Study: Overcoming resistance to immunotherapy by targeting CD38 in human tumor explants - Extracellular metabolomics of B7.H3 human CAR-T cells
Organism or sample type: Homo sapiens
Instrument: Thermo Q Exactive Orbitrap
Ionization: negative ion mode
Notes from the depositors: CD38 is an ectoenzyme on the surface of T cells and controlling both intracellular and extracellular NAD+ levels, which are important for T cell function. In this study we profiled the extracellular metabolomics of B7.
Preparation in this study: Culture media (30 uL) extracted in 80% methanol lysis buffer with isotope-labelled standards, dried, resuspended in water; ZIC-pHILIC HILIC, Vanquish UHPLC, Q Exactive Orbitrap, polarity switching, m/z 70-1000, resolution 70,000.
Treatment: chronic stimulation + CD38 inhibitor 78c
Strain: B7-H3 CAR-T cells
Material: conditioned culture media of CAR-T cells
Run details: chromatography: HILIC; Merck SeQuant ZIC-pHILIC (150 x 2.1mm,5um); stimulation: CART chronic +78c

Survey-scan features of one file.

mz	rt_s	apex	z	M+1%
353.200	103	1.6e6	1	19
367.215	103	9.0e5	1	28
329.269	103	6.6e5	-	-
411.241	103	5.0e5	-	-
349.205	103	4.7e5	-	-
431.337	103	4.7e5	-	-
274.626	103	4.6e5	-	-
324.192	103	4.2e5	-	-
667.533	103	3.9e5	-	-
260.108	103	3.8e5	-	-
303.232	103	3.7e5	-	-
337.184	103	3.6e5	-	-
222.093	103	3.5e5	-	-
293.142	103	3.4e5	-	-
123.056	103	3.1e5	-	-
685.546	103	3.0e5	-	-
374.244	104	2.7e6	1	18
283.137	104	1.8e6	1	15
269.248	104	1.4e6	-	-
323.168	104	1.2e6	1	21
283.110	104	1.2e6	-	-
283.277	104	9.7e5	-	-
183.011	104	9.5e5	-	-
279.123	104	8.7e5	-	-
241.216	104	7.3e5	-	-
299.258	104	6.3e5	-	-
279.232	104	6.2e5	-	-
763.563	104	5.8e5	-	-
365.246	104	5.6e5	-	-
275.168	104	4.8e5	-	-
341.179	104	4.8e5	-	-
373.276	104	4.5e5	-	-
280.116	104	4.4e5	-	-
269.121	104	3.6e5	-	-
686.422	104	3.5e5	-	-
407.247	104	3.4e5	-	-
375.311	104	3.3e5	-	-
672.405	104	3.1e5	-	-
404.309	104	2.8e5	-	-
77.793	104	2.7e5	-	-
